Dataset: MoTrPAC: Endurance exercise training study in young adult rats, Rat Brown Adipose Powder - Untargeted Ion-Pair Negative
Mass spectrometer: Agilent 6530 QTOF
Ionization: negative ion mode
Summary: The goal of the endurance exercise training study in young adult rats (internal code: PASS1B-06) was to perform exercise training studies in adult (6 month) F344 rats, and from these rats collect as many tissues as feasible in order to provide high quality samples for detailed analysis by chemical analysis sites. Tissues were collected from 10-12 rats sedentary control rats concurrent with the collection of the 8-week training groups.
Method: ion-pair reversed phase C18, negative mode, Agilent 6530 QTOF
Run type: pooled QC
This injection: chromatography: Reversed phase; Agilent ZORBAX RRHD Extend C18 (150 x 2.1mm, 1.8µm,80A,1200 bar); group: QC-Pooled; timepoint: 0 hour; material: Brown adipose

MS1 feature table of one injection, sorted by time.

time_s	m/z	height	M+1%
271	480.986	2.4e3	-
272	266.947	3.1e3	-
272	423.001	2.2e3	-
273	165.006	7.0e3	-
273	374.992	4.1e3	-
274	335.049	2.2e3	-
275	197.032	8.1e3	-
276	431.068	2.2e3	-
277	173.102	8.4e3	-
277	451.114	6.8e3	28
277	337.026	6.2e3	-
277	322.061	4.8e3	-
277	255.105	3.5e3	-
277	353.165	3.0e3	-
277	422.036	3.0e3	-
277	454.122	2.5e3	-
277	428.060	2.4e3	-
277	445.091	2.2e3	-
277	406.075	2.1e3	-
278	164.072	1.0e4	-
278	360.163	4.9e3	-
278	346.056	4.9e3	25
278	331.092	4.7e3	-
278	509.031	4.3e3	-
278	246.075	4.0e3	-
278	344.135	3.8e3	-
278	436.149	3.6e3	-
278	442.084	3.4e3	-
278	173.962	3.3e3	-
278	340.034	3.3e3	-
278	397.046	2.7e3	-
278	338.031	2.4e3	-
278	518.152	2.4e3	-
278	103.921	2.3e3	-
278	536.124	2.2e3	-
278	460.144	2.1e3	-
279	351.132	3.7e3	-
279	413.094	3.2e3	-
279	382.022	2.2e3	-
279	349.065	2.2e3	-
279	372.992	2.1e3	-
280	404.064	3.6e3	-
282	280.104	2.7e3	-
287	529.925	4.2e3	-
287	316.979	3.8e3	-
288	412.934	2.3e3	-
290	361.010	2.1e3	-
291	308.099	1.0e4	15
291	421.031	2.6e3	-
292	408.023	2.5e3	-
293	141.017	6.7e3	-
293	398.982	4.1e3	-
294	480.984	2.4e3	-
295	383.114	2.9e3	-
298	410.939	2.6e3	-
299	447.922	4.7e3	-
299	347.947	4.2e3	-
300	645.089	4.0e3	29
300	603.041	2.9e3	45
300	368.923	2.7e3	-
300	627.018	2.5e3	-
301	569.104	9.0e3	28
301	660.054	3.4e3	30
301	525.901	2.2e3	-
302	365.919	7.6e3	24
302	975.207	6.2e3	31
302	997.190	2.7e3	42
302	657.947	2.3e3	-
303	955.972	1.0e4	-
303	1155.978	7.2e3	-
303	983.000	6.3e3	-
303	774.167	4.4e3	36
303	1062.018	4.2e3	-
303	612.116	2.7e3	-
303	531.921	2.4e3	-
303	201.958	2.2e3	-
304	286.060	9.1e3	-
304	394.960	2.5e3	-
304	368.064	2.3e3	-
308	463.024	2.3e3	-
309	447.063	3.3e3	-
309	526.008	3.1e3	44
310	448.065	2.5e3	44
311	525.004	3.3e3	-
311	573.971	2.3e3	-
312	455.995	2.6e3	-
312	480.990	2.6e3	-
314	189.957	4.6e3	-
314	511.951	2.7e3	-
315	249.978	7.6e3	-
315	312.077	4.3e3	-
315	429.950	3.9e3	-
315	435.965	2.6e3	-
315	415.980	2.1e3	-
316	130.945	7.3e3	-
316	367.916	3.4e3	-
316	422.998	2.1e3	-
318	679.194	3.2e3	-
318	504.935	2.7e3	-
318	416.980	2.2e3	-
318	586.936	2.1e3	-
319	232.976	3.1e3	-
319	289.883	2.1e3	-
320	134.047	5.2e3	-
320	467.036	4.1e3	-
320	462.925	2.6e3	-
321	544.980	3.8e3	54
321	251.974	3.6e3	-
321	59.015	3.4e3	-
321	372.099	3.0e3	-
321	485.030	2.7e3	-
321	557.985	2.6e3	-
321	432.983	2.6e3	-
321	434.951	2.3e3	-
321	491.964	2.2e3	-
321	100.933	2.2e3	-
321	543.021	2.1e3	-
322	134.895	2.2e3	-
323	250.973	3.5e3	-
323	340.938	3.3e3	-
323	375.021	2.7e3	-
324	483.031	7.9e3	-
324	687.073	2.6e3	-
324	323.014	2.2e3	-
325	293.017	3.8e3	-
325	399.031	3.7e3	-
325	369.035	3.4e3	-
325	217.031	3.0e3	-
325	332.975	2.6e3	-
325	377.050	2.4e3	-
325	427.962	2.3e3	-
325	421.948	2.3e3	-
325	283.930	2.2e3	-
326	293.049	1.0e4	15
326	323.979	8.3e3	22
326	326.987	6.1e3	-
326	247.964	4.2e3	-
326	345.960	4.0e3	-
326	328.983	2.7e3	-
326	463.024	2.5e3	-
327	353.067	2.8e3	-
327	335.979	2.6e3	-
328	515.057	2.7e3	-
328	296.976	2.2e3	-
329	461.987	7.9e3	15
329	431.054	6.3e3	19
329	412.956	2.2e3	-
329	401.047	2.2e3	-
330	874.041	1.0e4	45
330	1151.093	4.6e3	-
330	397.103	4.6e3	27
330	1148.086	4.6e3	62
330	431.027	4.4e3	24
330	603.003	4.2e3	-
330	1170.067	4.2e3	71
330	385.971	4.0e3	-
330	431.977	3.5e3	-
330	877.049	3.5e3	-
330	896.024	2.8e3	-
331	1133.120	9.5e3	31
331	355.041	8.2e3	17
331	859.077	8.2e3	17
331	445.992	8.1e3	-
331	1139.137	6.8e3	30
331	645.052	6.7e3	-
331	388.979	6.1e3	16
331	865.092	5.0e3	46
331	668.990	4.2e3	34
331	403.982	3.2e3	-
331	1173.074	2.6e3	-
331	767.134	2.4e3	-
331	621.975	2.2e3	-
332	473.002	7.0e3	-
332	456.058	6.9e3	12
332	747.048	5.3e3	25
332	371.006	4.1e3	-
332	478.040	3.6e3	-
332	752.085	3.5e3	-
332	493.089	2.8e3	-
332	401.968	2.5e3	-
332	371.030	2.4e3	-
332	370.968	2.4e3	-
332	1043.075	2.1e3	-
334	578.125	3.2e3	-
334	544.147	2.1e3	-
334	560.177	2.1e3	45
335	558.162	2.2e3	-
336	502.975	2.9e3	-
336	216.854	2.7e3	-
336	447.923	2.4e3	-
337	365.920	6.5e3	21
337	455.993	2.2e3	-
337	409.068	2.1e3	-
337	429.951	2.1e3	-
338	234.977	6.4e3	-
338	267.935	4.6e3	-
338	263.994	2.8e3	-
338	417.063	2.1e3	-
339	448.114	4.3e3	-
339	347.947	2.9e3	-
